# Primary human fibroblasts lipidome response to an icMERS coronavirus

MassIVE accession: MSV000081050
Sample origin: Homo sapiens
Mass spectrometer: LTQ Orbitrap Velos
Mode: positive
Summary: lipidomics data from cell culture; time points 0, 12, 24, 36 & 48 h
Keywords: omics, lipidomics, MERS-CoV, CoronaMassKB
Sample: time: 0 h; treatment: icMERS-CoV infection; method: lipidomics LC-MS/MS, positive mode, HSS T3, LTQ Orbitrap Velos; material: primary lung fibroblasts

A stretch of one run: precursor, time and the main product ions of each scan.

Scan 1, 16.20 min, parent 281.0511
109.087 / 5, 123.138 / 5, 125.069 / 2, 137.022 / 4, 149.142 / 3,
151.115 / 4, 155.043 / 9, 169.148 / 4, 179.161 / 4, 197.187 / 4,
207.148 / 7, 211.167 / 4, 221.206 / 2, 225.130 / 4, 235.272 / 14,
239.044 / 3, 245.210 / 29, 263.203 / 100, 264.221 / 2

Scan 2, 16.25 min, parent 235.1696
71.101 / 3, 97.107 / 29, 105.125 / 9, 113.153 / 14, 118.113 / 100,
119.098 / 4, 123.016 / 19, 129.094 / 4, 135.094 / 29, 149.083 / 17,
150.070 / 9, 151.076 / 92, 163.144 / 22, 165.133 / 81, 166.988 / 17,
179.213 / 28, 189.236 / 4, 190.212 / 9, 191.201 / 7, 192.161 / 5,
193.113 / 34, 194.129 / 32, 218.030 / 18

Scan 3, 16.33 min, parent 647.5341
396.316 / 4, 438.430 / 3, 461.427 / 2, 488.529 / 2, 508.440 / 53,
509.368 / 5, 526.547 / 6, 530.732 / 2, 534.558 / 6, 535.436 / 100,
538.799 / 4, 547.247 / 2, 562.387 / 3, 563.555 / 3, 600.596 / 26,
603.277 / 4, 629.609 / 19, 630.643 / 14

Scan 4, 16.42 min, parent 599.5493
140.185 / 3, 327.101 / 2, 348.424 / 9, 374.446 / 3, 415.371 / 6,
433.487 / 2, 459.551 / 2, 460.513 / 54, 461.540 / 7, 479.457 / 3,
486.664 / 8, 487.555 / 100, 488.592 / 8, 518.661 / 2, 540.197 / 3,
541.882 / 3, 543.392 / 4, 553.344 / 3, 555.613 / 3, 556.363 / 2,
563.459 / 3, 565.534 / 3, 581.474 / 5, 582.523 / 15, 583.624 / 32,
591.013 / 4

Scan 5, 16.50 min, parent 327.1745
94.122 / 2, 105.122 / 5, 109.114 / 2, 123.036 / 3, 133.091 / 4,
134.158 / 2, 151.043 / 5, 169.099 / 100, 181.100 / 3, 182.975 / 3,
205.077 / 16, 207.130 / 79, 209.220 / 3, 214.235 / 8, 221.211 / 3,
223.210 / 4, 225.170 / 8, 231.204 / 5, 249.086 / 9, 251.023 / 28,
267.233 / 9, 268.304 / 2, 271.195 / 3, 281.313 / 2, 285.197 / 2,
291.259 / 2, 299.325 / 3, 309.273 / 31

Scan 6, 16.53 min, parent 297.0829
91.027 / 3, 119.023 / 8, 123.048 / 3, 137.042 / 2, 141.024 / 3,
151.101 / 4, 165.163 / 2, 167.050 / 2, 179.087 / 6, 181.126 / 9,
191.120 / 3, 193.077 / 6, 195.210 / 4, 205.131 / 3, 219.076 / 45,
233.235 / 2, 241.156 / 4, 243.266 / 3, 251.261 / 3, 255.199 / 2,
279.203 / 64, 280.231 / 3, 281.018 / 100

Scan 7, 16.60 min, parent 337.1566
92.059 / 1, 92.063 / 1, 95.085 / 2, 109.101 / 2, 121.102 / 2,
123.117 / 2, 125.098 / 2, 135.081 / 2, 141.913 / 1, 149.061 / 2,
240.182 / 1, 240.860 / 1, 263.134 / 1, 319.264 / 3, 329.394 / 1,
337.156 / 100

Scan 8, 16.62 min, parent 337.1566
111.043 / 2, 122.062 / 5, 123.064 / 8, 135.007 / 3, 142.944 / 3,
151.122 / 3, 163.106 / 4, 167.108 / 4, 179.141 / 4, 187.189 / 3,
189.113 / 5, 193.009 / 4, 209.170 / 5, 215.115 / 6, 217.113 / 5,
223.255 / 15, 235.080 / 6, 245.290 / 3, 263.268 / 6, 267.270 / 5,
277.294 / 7, 278.004 / 9, 279.243 / 12, 283.233 / 5, 291.230 / 15,
293.285 / 6, 295.273 / 5, 319.280 / 100

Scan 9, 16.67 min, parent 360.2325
78.963 / 49, 137.113 / 21, 139.096 / 50, 165.105 / 23, 187.020 / 40,
193.980 / 22, 213.219 / 30, 227.206 / 28, 229.187 / 36, 243.232 / 31,
259.053 / 28, 271.286 / 32, 297.257 / 43, 301.113 / 72, 302.317 / 65,
304.307 / 19, 314.362 / 52, 315.343 / 100, 316.369 / 26, 317.360 / 20,
319.278 / 24, 324.353 / 63, 325.215 / 38, 328.192 / 36, 332.190 / 38,
333.930 / 62, 344.222 / 33, 345.272 / 41

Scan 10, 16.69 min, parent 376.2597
111.111 / 23, 169.056 / 7, 175.219 / 7, 189.179 / 9, 209.214 / 8,
212.246 / 7, 216.249 / 7, 222.281 / 10, 243.219 / 7, 255.270 / 28,
256.311 / 12, 260.067 / 9, 262.870 / 14, 269.117 / 9, 271.310 / 14,
275.287 / 10, 292.361 / 7, 294.239 / 14, 297.263 / 7, 298.235 / 10,
302.345 / 25, 303.342 / 11, 314.355 / 7, 330.364 / 11, 331.903 / 14,
344.369 / 7, 358.261 / 100, 359.348 / 88

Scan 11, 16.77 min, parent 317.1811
106.124 / 3, 116.967 / 77, 118.026 / 100, 119.112 / 21, 123.087 / 2,
163.141 / 3, 193.100 / 4, 194.145 / 14, 195.069 / 21, 197.064 / 3,
205.167 / 5, 215.232 / 7, 219.199 / 3, 231.265 / 3, 233.198 / 4,
247.212 / 2, 257.236 / 4, 259.262 / 4, 261.250 / 10, 271.320 / 6,
289.315 / 4, 299.200 / 35, 300.151 / 2

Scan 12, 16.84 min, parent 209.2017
54.936 / 4, 80.993 / 8, 97.102 / 3, 100.061 / 2, 121.148 / 21,
123.084 / 26, 125.017 / 10, 126.072 / 5, 133.177 / 9, 134.932 / 3,
137.159 / 14, 139.014 / 6, 147.018 / 9, 149.143 / 20, 153.109 / 10,
163.065 / 6, 166.065 / 4, 168.057 / 19, 185.911 / 3, 191.206 / 100

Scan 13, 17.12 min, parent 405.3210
109.039 / 7, 191.130 / 7, 219.258 / 6, 251.291 / 9, 260.240 / 6,
265.308 / 8, 275.309 / 6, 278.299 / 7, 279.259 / 8, 289.321 / 10,
303.197 / 30, 304.360 / 9, 307.255 / 10, 311.283 / 5, 320.085 / 12,
331.308 / 14, 345.286 / 30, 347.225 / 7, 359.220 / 9, 361.446 / 6,
362.347 / 8, 375.408 / 16, 387.410 / 100, 388.298 / 18, 389.781 / 9,
390.386 / 13, 396.689 / 11, 397.369 / 6

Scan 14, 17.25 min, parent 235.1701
81.114 / 14, 83.100 / 3, 104.937 / 2, 111.113 / 26, 112.124 / 6,
118.119 / 77, 121.117 / 5, 123.114 / 13, 125.062 / 5, 131.092 / 10,
133.129 / 7, 135.086 / 6, 137.113 / 17, 149.136 / 2, 151.052 / 32,
157.174 / 4, 161.123 / 37, 165.081 / 7, 167.118 / 6, 177.100 / 10,
179.178 / 44, 179.835 / 2, 189.180 / 18, 192.795 / 5, 193.982 / 3,
207.222 / 18, 217.238 / 100, 218.255 / 3

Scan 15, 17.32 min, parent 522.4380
144.968 / 18, 217.079 / 6, 289.174 / 26, 361.219 / 11, 433.200 / 9,
503.850 / 3, 504.802 / 15, 505.456 / 100

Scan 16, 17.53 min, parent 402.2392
123.026 / 7, 170.068 / 7, 265.272 / 6, 281.317 / 6, 283.302 / 55,
288.242 / 5, 300.177 / 4, 315.271 / 5, 316.315 / 5, 318.239 / 53,
319.225 / 6, 322.287 / 6, 325.288 / 12, 331.310 / 6, 339.393 / 12,
341.705 / 10, 346.327 / 13, 347.302 / 7, 356.218 / 7, 357.384 / 14,
358.119 / 7, 360.382 / 6, 361.108 / 6, 367.336 / 20, 373.007 / 9,
374.440 / 14, 384.288 / 100, 385.393 / 61

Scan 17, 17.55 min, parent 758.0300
184.062 / 100, 186.946 / 13, 239.230 / 12, 281.098 / 26, 299.137 / 9,
317.289 / 11, 334.374 / 14, 339.973 / 14, 428.374 / 6, 429.208 / 15,
457.678 / 11, 474.292 / 7, 481.376 / 7, 503.285 / 73, 572.616 / 8,
575.704 / 11, 609.939 / 10, 613.327 / 7, 636.530 / 6, 645.695 / 6,
649.869 / 9, 660.832 / 6, 695.725 / 12, 698.569 / 12, 710.835 / 21,
723.712 / 11, 732.301 / 6, 739.713 / 16

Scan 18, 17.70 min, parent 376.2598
123.015 / 15, 157.068 / 30, 172.913 / 13, 206.950 / 24, 217.125 / 17,
221.206 / 29, 237.163 / 16, 243.064 / 17, 269.857 / 32, 270.767 / 19,
292.243 / 25, 293.235 / 40, 298.168 / 15, 302.236 / 33, 313.313 / 20,
316.270 / 36, 318.293 / 35, 319.192 / 13, 320.337 / 33, 331.362 / 35,
332.198 / 20, 334.196 / 55, 340.171 / 23, 341.282 / 39, 342.377 / 17,
359.273 / 100, 360.743 / 18, 367.146 / 42

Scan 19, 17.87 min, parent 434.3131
123.015 / 10, 180.180 / 7, 197.029 / 13, 263.162 / 10, 294.858 / 15,
297.315 / 7, 308.219 / 8, 320.947 / 12, 322.091 / 11, 323.224 / 33,
325.088 / 9, 336.250 / 8, 351.414 / 9, 362.194 / 16, 371.398 / 21,
374.263 / 17, 375.331 / 8, 376.357 / 28, 377.379 / 9, 389.394 / 30,
391.331 / 15, 399.372 / 15, 406.252 / 11, 408.188 / 11, 416.417 / 100,
417.355 / 43, 425.410 / 16, 426.358 / 9

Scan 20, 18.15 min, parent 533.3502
175.056 / 18, 217.264 / 11, 263.127 / 15, 269.197 / 9, 291.315 / 8,
315.269 / 15, 343.183 / 11, 347.333 / 19, 357.363 / 19, 372.440 / 9,
403.454 / 9, 409.446 / 9, 413.404 / 46, 432.525 / 20, 433.501 / 34,
455.467 / 13, 457.520 / 11, 473.431 / 70, 476.730 / 20, 487.328 / 16,
489.485 / 41, 497.432 / 34, 509.429 / 26, 515.571 / 90, 516.440 / 53,
522.559 / 42, 524.221 / 10, 524.978 / 100

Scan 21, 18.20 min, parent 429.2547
151.136 / 5, 173.102 / 6, 193.137 / 8, 207.254 / 7, 285.275 / 8,
294.240 / 6, 309.332 / 17, 310.385 / 8, 319.015 / 55, 325.319 / 8,
337.313 / 13, 341.169 / 50, 342.148 / 6, 344.346 / 9, 355.353 / 8,
359.037 / 9, 366.430 / 5, 369.305 / 17, 371.312 / 33, 373.222 / 100,
381.314 / 5, 384.470 / 16, 387.183 / 5, 401.393 / 9, 402.184 / 15,
411.441 / 70, 412.293 / 28, 414.366 / 6

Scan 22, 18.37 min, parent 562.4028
136.983 / 12, 230.013 / 12, 259.198 / 9, 268.337 / 10, 311.820 / 13,
353.303 / 14, 362.329 / 24, 364.355 / 12, 403.292 / 12, 415.387 / 9,
435.307 / 18, 449.430 / 10, 475.524 / 19, 476.409 / 20, 477.421 / 12,
498.547 / 14, 502.693 / 15, 503.380 / 11, 504.543 / 31, 517.571 / 13,
518.508 / 16, 522.424 / 24, 526.530 / 13, 527.506 / 18, 530.393 / 12,
544.182 / 60, 545.323 / 100, 551.215 / 22

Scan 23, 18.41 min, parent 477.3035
102.128 / 49, 177.059 / 2, 252.050 / 5, 253.054 / 3, 297.751 / 2,
307.110 / 13, 308.113 / 32, 309.115 / 30, 363.171 / 10, 364.175 / 67,
365.178 / 100, 420.236 / 3, 421.240 / 8

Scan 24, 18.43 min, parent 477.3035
364.220 / 7, 365.206 / 11, 420.354 / 32, 421.283 / 100

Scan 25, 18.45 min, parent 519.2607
139.916 / 6, 181.005 / 7, 293.292 / 5, 309.232 / 6, 316.243 / 5,
321.344 / 4, 370.286 / 4, 401.426 / 6, 405.123 / 4, 406.415 / 11,
445.359 / 6, 456.408 / 5, 459.345 / 45, 460.316 / 100, 461.535 / 24,
463.037 / 14, 473.527 / 4, 474.319 / 13, 476.297 / 5, 483.454 / 5,
493.347 / 5, 500.541 / 13, 501.461 / 47, 502.482 / 14, 503.312 / 4,
509.423 / 4, 510.445 / 19, 511.116 / 4

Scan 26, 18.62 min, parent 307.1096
109.129 / 3, 121.017 / 6, 123.133 / 4, 137.051 / 2, 139.054 / 2,
147.149 / 2, 149.074 / 9, 151.139 / 2, 155.017 / 2, 163.128 / 8,
167.066 / 5, 177.158 / 4, 181.170 / 5, 195.185 / 3, 209.188 / 4,
223.184 / 2, 229.249 / 4, 235.099 / 2, 237.293 / 4, 247.115 / 6,
249.295 / 9, 251.140 / 89, 261.251 / 5, 265.218 / 3, 275.342 / 3,
279.249 / 3, 289.287 / 100, 290.357 / 2

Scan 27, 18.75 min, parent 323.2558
97.063 / 9, 123.033 / 17, 135.082 / 5, 137.033 / 3, 163.168 / 6,
165.102 / 13, 167.192 / 5, 177.129 / 5, 179.068 / 9, 181.168 / 5,
193.236 / 4, 197.215 / 4, 203.171 / 5, 205.096 / 6, 207.176 / 4,
211.125 / 12, 212.181 / 3, 239.161 / 8, 249.300 / 8, 265.263 / 7,
267.233 / 5, 268.204 / 10, 277.239 / 12, 280.180 / 5, 287.291 / 21,
288.163 / 3, 305.325 / 100, 306.270 / 11

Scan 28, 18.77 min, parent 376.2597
107.085 / 6, 123.113 / 7, 124.843 / 7, 140.028 / 12, 151.027 / 15,
163.120 / 8, 176.168 / 14, 222.202 / 14, 247.192 / 6, 248.183 / 11,
250.069 / 6, 255.167 / 13, 264.196 / 19, 270.263 / 8, 275.255 / 7,
276.301 / 7, 279.351 / 8, 291.154 / 7, 293.275 / 29, 304.277 / 17,
313.351 / 10, 316.885 / 28, 320.255 / 18, 332.024 / 11, 346.359 / 6,
358.345 / 100, 359.136 / 57, 367.428 / 6

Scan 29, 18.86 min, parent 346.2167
96.119 / 2, 124.101 / 3, 130.106 / 3, 131.127 / 6, 168.942 / 3,
207.111 / 55, 208.125 / 6, 216.236 / 5, 223.174 / 3, 242.096 / 3,
244.169 / 6, 250.189 / 2, 262.047 / 5, 285.179 / 3, 290.151 / 4,
304.309 / 3, 309.346 / 3, 311.271 / 100, 314.369 / 3, 319.335 / 3,
331.850 / 4

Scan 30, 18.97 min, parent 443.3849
219.250 / 13, 234.987 / 18, 243.078 / 11, 265.188 / 11, 285.221 / 14,
293.333 / 9, 305.221 / 9, 321.111 / 12, 323.260 / 18, 325.307 / 11,
341.409 / 10, 343.355 / 10, 355.156 / 15, 358.892 / 13, 369.292 / 12,
380.341 / 11, 381.330 / 8, 383.199 / 40, 385.433 / 14, 387.321 / 10,
397.474 / 20, 398.346 / 28, 399.212 / 17, 408.379 / 23, 409.193 / 13,
415.331 / 45, 425.276 / 100, 426.426 / 38

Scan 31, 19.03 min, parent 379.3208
95.085 / 34, 97.101 / 12, 109.101 / 100, 111.044 / 24, 111.117 / 22,
113.060 / 14, 121.101 / 18, 123.117 / 61, 127.112 / 14, 135.117 / 28,
137.096 / 16, 137.133 / 33, 149.060 / 13, 149.133 / 45, 151.148 / 48,
163.148 / 23, 165.165 / 13, 177.165 / 16, 179.143 / 14, 189.164 / 13,
191.180 / 17, 193.159 / 12, 219.174 / 14, 233.227 / 32, 251.199 / 12,
343.300 / 24, 361.310 / 59, 379.318 / 74

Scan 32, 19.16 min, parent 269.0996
95.122 / 4, 98.123 / 3, 109.109 / 4, 111.116 / 4, 113.069 / 4,
120.835 / 3, 123.150 / 10, 127.065 / 7, 135.040 / 6, 137.113 / 3,
141.176 / 3, 149.050 / 6, 151.131 / 2, 153.087 / 2, 155.173 / 4,
157.065 / 6, 163.197 / 3, 165.140 / 5, 174.126 / 2, 178.988 / 4,
181.103 / 5, 191.186 / 8, 195.215 / 5, 209.219 / 11, 223.186 / 10,
227.233 / 8, 233.229 / 50, 251.238 / 100

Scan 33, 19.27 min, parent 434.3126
109.016 / 8, 141.186 / 10, 157.132 / 8, 194.182 / 10, 218.093 / 8,
277.839 / 10, 308.362 / 18, 314.193 / 12, 323.181 / 44, 324.988 / 9,
334.787 / 11, 349.299 / 18, 350.364 / 8, 353.377 / 13, 370.298 / 12,
371.345 / 11, 374.185 / 16, 375.291 / 16, 376.339 / 30, 377.312 / 15,
388.331 / 8, 389.381 / 9, 390.847 / 18, 399.469 / 11, 412.796 / 23,
416.342 / 100, 417.366 / 54, 426.087 / 22

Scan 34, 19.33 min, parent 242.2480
97.073 / 19, 142.163 / 16, 144.146 / 17, 146.066 / 13, 153.065 / 7,
184.172 / 24, 186.234 / 11, 195.086 / 16, 196.145 / 18, 198.151 / 22,
200.035 / 14, 207.253 / 11, 214.072 / 8, 224.156 / 100, 225.206 / 36

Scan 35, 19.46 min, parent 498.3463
104.059 / 4, 184.045 / 14, 185.108 / 6, 186.038 / 4, 437.303 / 14,
478.561 / 6, 480.457 / 100, 481.546 / 8

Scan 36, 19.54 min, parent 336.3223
109.132 / 2, 127.007 / 2, 161.158 / 3, 235.280 / 5, 240.290 / 7,
267.097 / 2, 277.339 / 3, 280.307 / 3, 292.194 / 3, 294.224 / 5,
301.354 / 26, 318.264 / 21, 319.344 / 100

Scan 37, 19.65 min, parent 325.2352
109.118 / 5, 111.150 / 3, 114.094 / 6, 123.104 / 10, 128.085 / 3,
135.031 / 4, 137.176 / 4, 139.039 / 3, 167.045 / 3, 171.102 / 22,
177.190 / 3, 181.022 / 8, 189.194 / 3, 205.173 / 3, 221.163 / 4,
223.120 / 6, 226.175 / 4, 247.236 / 5, 251.304 / 5, 253.201 / 4,
265.184 / 7, 267.200 / 6, 268.270 / 4, 269.277 / 8, 281.196 / 3,
283.305 / 5, 307.245 / 100, 308.310 / 7

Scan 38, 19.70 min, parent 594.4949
145.063 / 35, 184.128 / 12, 217.202 / 10, 241.777 / 3, 289.156 / 49,
317.858 / 2, 361.330 / 9, 433.429 / 18, 436.323 / 3, 438.437 / 2,
482.897 / 3, 487.135 / 4, 488.186 / 3, 503.660 / 3, 505.407 / 8,
509.263 / 3, 518.600 / 2, 531.289 / 3, 534.367 / 14, 535.459 / 9,
536.479 / 6, 541.716 / 3, 549.624 / 3, 551.886 / 3, 566.448 / 3,
576.493 / 24, 577.556 / 100, 585.457 / 6

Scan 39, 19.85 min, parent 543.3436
168.175 / 6, 215.163 / 5, 279.091 / 6, 341.348 / 5, 349.075 / 5,
410.357 / 6, 415.424 / 6, 435.346 / 16, 437.192 / 23, 439.414 / 6,
441.336 / 4, 447.371 / 4, 458.325 / 5, 459.219 / 7, 466.201 / 4,
469.387 / 5, 480.378 / 10, 483.401 / 10, 485.441 / 38, 490.962 / 7,
496.394 / 22, 507.386 / 9, 508.463 / 24, 509.355 / 7, 513.392 / 7,
525.447 / 55, 526.480 / 56, 535.040 / 100

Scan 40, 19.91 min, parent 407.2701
95.085 / 45, 108.061 / 31, 109.100 / 44, 115.942 / 30, 123.080 / 31,
123.117 / 53, 126.842 / 29, 126.965 / 34, 133.086 / 70, 135.116 / 32,
148.986 / 27, 149.060 / 100, 163.110 / 36, 165.089 / 50, 203.127 / 29,
214.239 / 34, 285.186 / 51, 290.190 / 33, 291.230 / 87, 335.011 / 30,
349.311 / 40, 365.170 / 37, 365.341 / 36, 389.305 / 37

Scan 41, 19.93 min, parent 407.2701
123.091 / 4, 133.095 / 5, 149.065 / 4, 155.138 / 3, 165.066 / 5,
176.989 / 3, 219.189 / 4, 227.130 / 3, 239.232 / 16, 249.152 / 3,
257.152 / 8, 265.251 / 5, 267.168 / 3, 285.101 / 8, 293.264 / 4,
301.270 / 7, 307.276 / 5, 333.374 / 11, 335.336 / 5, 347.302 / 25,
349.279 / 8, 351.299 / 5, 361.364 / 3, 365.437 / 5, 371.414 / 9,
375.415 / 6, 389.304 / 100, 390.285 / 11

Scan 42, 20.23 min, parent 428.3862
129.054 / 8, 209.078 / 16, 239.095 / 13, 249.156 / 9, 255.138 / 13,
269.232 / 25, 270.263 / 29, 309.320 / 23, 311.263 / 11, 315.310 / 12,
316.296 / 9, 318.976 / 36, 328.172 / 7, 341.047 / 83, 344.089 / 7,
346.428 / 7, 347.322 / 10, 351.394 / 10, 359.151 / 20, 365.387 / 25,
368.243 / 9, 382.735 / 21, 384.298 / 11, 385.301 / 11, 393.361 / 13,
410.455 / 54, 411.401 / 100, 419.926 / 7

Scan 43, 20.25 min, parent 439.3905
135.162 / 3, 149.107 / 3, 151.157 / 3, 171.143 / 3, 225.155 / 2,
231.072 / 4, 239.153 / 12, 247.196 / 3, 250.262 / 6, 263.289 / 4,
267.327 / 11, 279.321 / 3, 283.914 / 3, 309.211 / 7, 317.353 / 9,
323.300 / 3, 339.364 / 4, 341.327 / 7, 349.304 / 3, 351.416 / 13,
353.370 / 3, 365.354 / 7, 379.374 / 17, 383.466 / 5, 394.410 / 7,
403.260 / 8, 421.426 / 80, 422.450 / 100

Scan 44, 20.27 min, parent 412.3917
131.007 / 5, 137.093 / 5, 183.135 / 4, 240.224 / 5, 267.238 / 13,
299.342 / 5, 305.107 / 12, 309.321 / 10, 311.264 / 10, 313.257 / 4,
328.247 / 7, 331.332 / 8, 335.240 / 10, 349.425 / 7, 350.337 / 6,
352.350 / 23, 354.259 / 10, 355.270 / 4, 356.297 / 5, 366.723 / 8,
367.379 / 24, 368.426 / 5, 370.295 / 9, 376.175 / 4, 377.290 / 10,
388.812 / 6, 394.369 / 100, 395.388 / 92

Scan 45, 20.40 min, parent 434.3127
115.071 / 11, 169.170 / 9, 177.166 / 11, 287.074 / 14, 296.282 / 9,
313.286 / 8, 314.238 / 13, 323.121 / 14, 339.403 / 10, 344.387 / 9,
350.320 / 12, 361.289 / 9, 363.227 / 17, 371.089 / 24, 372.222 / 8,
374.341 / 16, 379.195 / 14, 388.343 / 10, 391.945 / 10, 398.138 / 24,
399.388 / 14, 406.499 / 10, 416.346 / 100, 417.318 / 69, 418.054 / 17,
425.312 / 67, 426.194 / 18, 426.963 / 10

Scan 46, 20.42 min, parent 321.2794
97.085 / 7, 111.941 / 10, 123.017 / 6, 137.144 / 9, 140.082 / 7,
165.063 / 8, 181.977 / 10, 203.208 / 6, 203.969 / 12, 205.243 / 6,
215.276 / 8, 219.200 / 9, 220.259 / 9, 225.129 / 5, 232.185 / 5,
238.256 / 12, 245.258 / 9, 260.076 / 8, 262.027 / 25, 264.286 / 24,
277.303 / 23, 280.350 / 8, 281.145 / 22, 287.345 / 9, 299.251 / 13,
304.261 / 100, 305.320 / 97, 306.178 / 8

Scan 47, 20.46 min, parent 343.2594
138.009 / 100, 139.106 / 11, 145.108 / 5, 149.048 / 17, 185.066 / 49,
189.121 / 9, 203.231 / 8, 214.182 / 10, 217.119 / 9, 221.138 / 4,
240.183 / 62, 243.146 / 7, 245.157 / 5, 247.178 / 12, 255.143 / 4,
258.252 / 6, 260.852 / 5, 273.271 / 4, 285.251 / 12, 287.155 / 20,
296.313 / 9, 299.055 / 10, 307.335 / 7, 312.247 / 4, 312.999 / 9,
315.210 / 5, 325.357 / 89, 326.353 / 5

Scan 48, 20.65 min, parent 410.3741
148.056 / 3, 307.333 / 2, 348.365 / 3, 350.356 / 100, 351.207 / 6,
352.405 / 29, 354.168 / 3, 365.408 / 8, 369.232 / 11, 374.366 / 2,
375.261 / 4, 392.369 / 27, 393.358 / 18

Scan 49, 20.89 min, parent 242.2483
80.971 / 3, 116.096 / 11, 126.126 / 7, 128.893 / 14, 151.085 / 13,
152.127 / 7, 170.159 / 4, 178.203 / 4, 182.055 / 22, 184.175 / 5,
196.227 / 22, 200.134 / 47, 206.211 / 19, 209.934 / 5, 224.244 / 100,
225.275 / 31, 227.267 / 7

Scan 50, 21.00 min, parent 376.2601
113.148 / 10, 123.044 / 8, 135.022 / 7, 139.009 / 6, 144.029 / 10,
150.098 / 8, 153.044 / 8, 204.093 / 12, 207.188 / 6, 215.152 / 9,
218.022 / 11, 219.131 / 10, 247.152 / 100, 258.301 / 5, 291.062 / 6,
305.338 / 6, 315.353 / 18, 316.343 / 23, 318.145 / 17, 320.292 / 10,
331.313 / 16, 332.158 / 6, 340.389 / 13, 341.293 / 6, 345.266 / 11,
358.436 / 48, 359.339 / 35, 360.098 / 10

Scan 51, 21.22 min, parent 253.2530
59.021 / 5, 67.063 / 3, 68.998 / 4, 83.075 / 4, 97.129 / 7,
108.898 / 3, 123.037 / 3, 125.117 / 3, 126.834 / 3, 128.982 / 4,
137.091 / 11, 151.146 / 9, 155.082 / 4, 165.127 / 3, 167.171 / 4,
179.027 / 3, 182.093 / 3, 193.149 / 9, 195.071 / 6, 197.169 / 5,
199.167 / 3, 207.222 / 17, 209.180 / 5, 211.136 / 7, 217.202 / 12,
221.128 / 3, 235.118 / 100, 235.833 / 4
